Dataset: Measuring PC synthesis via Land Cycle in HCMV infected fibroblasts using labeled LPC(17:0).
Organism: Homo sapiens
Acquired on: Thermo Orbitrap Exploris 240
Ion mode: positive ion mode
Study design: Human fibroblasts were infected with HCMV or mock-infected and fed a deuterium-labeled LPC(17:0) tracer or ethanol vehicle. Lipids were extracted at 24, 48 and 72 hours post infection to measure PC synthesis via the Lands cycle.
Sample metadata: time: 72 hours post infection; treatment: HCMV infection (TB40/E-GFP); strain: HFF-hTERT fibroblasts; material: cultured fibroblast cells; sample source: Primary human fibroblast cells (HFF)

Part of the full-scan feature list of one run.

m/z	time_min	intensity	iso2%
399.366	18.07	9.1e4	-
466.145	18.07	7.5e4	-
209.117	18.09	7.6e5	-
568.363	18.09	4.2e5	-
532.363	18.09	7.5e4	-
766.580	18.09	6.9e4	-
478.316	18.10	6.0e5	-
451.361	18.14	9.5e4	-
335.279	18.14	8.5e4	-
286.301	18.16	8.1e4	-
448.269	18.17	1.1e5	-
554.347	18.17	8.7e4	-
461.309	18.17	6.2e4	-
572.488	18.20	1.4e5	-
628.551	18.24	4.1e5	-
684.613	18.24	2.8e5	-
712.644	18.24	1.8e5	-
209.201	18.24	8.0e4	-
968.863	18.24	6.2e4	-
551.356	18.25	7.9e4	-
720.410	18.27	8.4e4	-
377.196	18.29	1.4e5	-
740.676	18.31	1.1e5	-
663.611	18.35	6.2e4	-
209.117	18.44	7.8e5	-
572.437	18.44	2.2e5	-
586.452	18.44	1.8e5	-
904.832	18.44	7.3e4	-
359.205	18.46	2.6e5	-
616.463	18.46	1.9e5	-
542.426	18.46	1.9e5	-
660.489	18.46	1.6e5	-
700.635	18.46	1.4e5	-
762.457	18.46	6.5e4	-
401.184	18.46	6.3e4	-
527.320	18.47	8.5e4	-
625.236	18.47	6.2e4	-
470.223	18.48	6.7e4	-
404.207	18.50	3.0e5	-
610.410	18.51	1.4e5	-
277.180	18.51	8.5e4	-
565.566	18.51	8.1e4	-
768.707	18.55	6.6e4	-
529.414	18.62	6.7e4	-
401.185	18.62	6.2e4	-
279.159	18.64	1.8e5	-
358.368	18.64	1.0e5	-
646.473	18.64	7.1e4	-
464.264	18.65	1.5e5	-
419.243	18.72	2.0e5	-
494.411	18.74	1.4e5	-
904.832	18.77	7.5e4	-
209.117	18.84	7.6e5	-
601.523	18.88	1.4e5	-
349.295	19.09	7.0e4	-
516.332	19.18	9.9e4	-
420.345	19.18	8.3e4	-
464.373	19.32	1.2e5	-
209.117	19.39	7.4e5	-
617.466	19.47	7.8e4	-
274.274	19.48	1.6e5	-
381.297	19.50	9.7e4	-
904.832	19.61	6.8e4	-
878.816	19.68	6.8e4	-
470.369	19.72	6.8e4	-
676.556	19.99	6.4e4	-
587.456	20.02	6.7e4	-
573.492	20.02	6.4e4	-
394.178	20.16	6.4e4	-
573.440	20.23	7.0e4	-
221.117	20.42	8.7e4	-
484.275	20.43	8.7e4	-
258.270	20.43	7.3e4	-
602.447	20.47	9.2e4	-
630.478	20.69	1.5e5	-
904.832	20.77	6.5e4	-
410.348	20.84	7.7e4	-
474.071	20.87	1.5e5	-
353.266	20.98	7.2e4	-
513.843	21.03	1.3e5	-
209.117	21.05	7.2e5	-
357.318	21.14	9.0e4	-
703.584	21.21	8.5e4	-
285.298	21.23	7.8e5	-
702.400	21.23	7.6e4	-
503.414	21.39	7.2e4	-
535.397	21.57	3.9e5	-
484.275	21.57	7.7e4	-
414.269	21.60	2.8e5	-
258.270	21.72	8.0e4	-
209.117	21.73	6.7e5	-
674.504	21.79	1.3e5	-
704.515	21.79	9.9e4	-
718.530	21.79	8.6e4	-
585.484	21.79	7.0e4	-
435.322	21.80	9.1e4	-
613.515	21.80	6.9e4	-
445.270	21.80	6.2e4	-
765.616	21.82	3.5e5	-
779.631	21.82	2.3e5	-
760.585	21.82	2.0e5	-
774.600	21.82	1.9e5	-
564.359	21.83	1.7e5	-
295.956	21.83	1.3e5	-
520.333	21.83	1.1e5	-
565.353	21.83	1.0e5	-
446.290	21.83	7.7e4	-
310.009	21.83	7.1e4	-
608.385	21.84	1.2e5	-
587.366	21.84	9.0e4	-
608.437	21.84	7.4e4	-
920.556	21.84	6.8e4	-
445.233	21.86	2.1e5	-
397.141	21.86	1.2e5	-
652.411	21.86	8.1e4	-
415.152	21.87	1.0e5	-
505.199	21.87	8.7e4	-
457.199	21.87	6.6e4	-
226.951	21.88	2.4e5	-
306.277	21.88	1.5e5	-
439.188	21.88	8.4e4	-
631.393	21.88	7.5e4	-
609.379	21.88	6.7e4	-
765.616	21.90	3.6e5	-
779.632	21.90	1.8e5	-
579.402	21.90	1.8e5	-
607.434	21.90	1.7e5	-
635.465	21.90	1.3e5	-
551.371	21.90	1.2e5	-
663.496	21.90	6.4e4	-
278.245	21.91	2.2e5	-
363.157	21.91	1.5e5	-
566.889	21.93	1.8e5	-
497.382	21.93	9.1e4	-
420.885	21.94	8.2e4	-
692.835	21.94	7.9e4	-
447.904	21.94	6.4e4	-
430.914	21.97	3.4e5	-
226.951	21.97	3.3e5	-
702.863	21.97	2.1e5	-
498.901	21.97	2.1e5	-
634.876	21.97	1.5e5	-
770.851	21.97	1.5e5	-
838.838	21.97	1.3e5	-
362.926	21.97	1.1e5	-
608.877	21.97	6.8e4	-
288.922	21.98	1.0e5	-
760.822	21.98	6.6e4	-
379.131	21.99	1.9e5	-
429.240	21.99	1.3e5	-
513.843	22.30	1.2e5	-
209.117	22.34	1.6e5	-
765.616	22.47	6.9e4	-
513.843	22.72	7.4e4	-
209.117	22.82	1.1e5	-
284.295	23.04	2.5e5	-
288.922	23.15	9.4e4	-
214.918	23.46	7.9e4	-
282.905	23.46	6.6e4	-
350.892	23.49	7.3e4	-
288.922	23.50	1.2e5	-
209.117	26.41	1.9e5	-
209.117	26.46	2.4e5	-
436.269	26.48	3.2e5	-
484.269	26.49	3.0e5	-
274.274	26.49	1.3e5	-
235.169	26.53	1.8e5	-
720.410	26.55	7.3e4	-
209.117	26.56	2.9e5	-
302.305	26.56	8.2e4	-
725.365	26.56	6.8e4	-
358.201	26.57	6.1e5	-
277.180	26.57	8.0e4	-
299.062	26.57	7.0e4	-
558.421	26.57	6.4e4	-
448.269	26.59	8.4e4	-
453.225	26.59	8.4e4	-
704.515	26.59	7.8e4	-
371.163	26.59	7.5e4	-
602.447	26.59	7.0e4	-
660.489	26.60	1.5e5	-
251.164	26.60	9.8e4	-
309.206	26.60	6.5e4	-
478.316	26.61	3.9e5	-
418.259	26.61	3.4e5	-
209.117	26.61	2.9e5	-
466.259	26.61	2.3e5	-
221.117	26.61	1.0e5	-
848.514	26.61	6.9e4	-
423.214	26.63	2.6e5	-
483.272	26.63	1.9e5	-
363.157	26.63	7.5e4	-
572.437	26.64	1.6e5	-
616.463	26.64	1.6e5	-
562.410	26.64	6.9e4	-
804.488	26.64	6.3e4	-
528.410	26.66	1.7e5	-
471.214	26.66	1.6e5	-
702.399	26.66	1.5e5	-
642.342	26.66	1.3e5	-
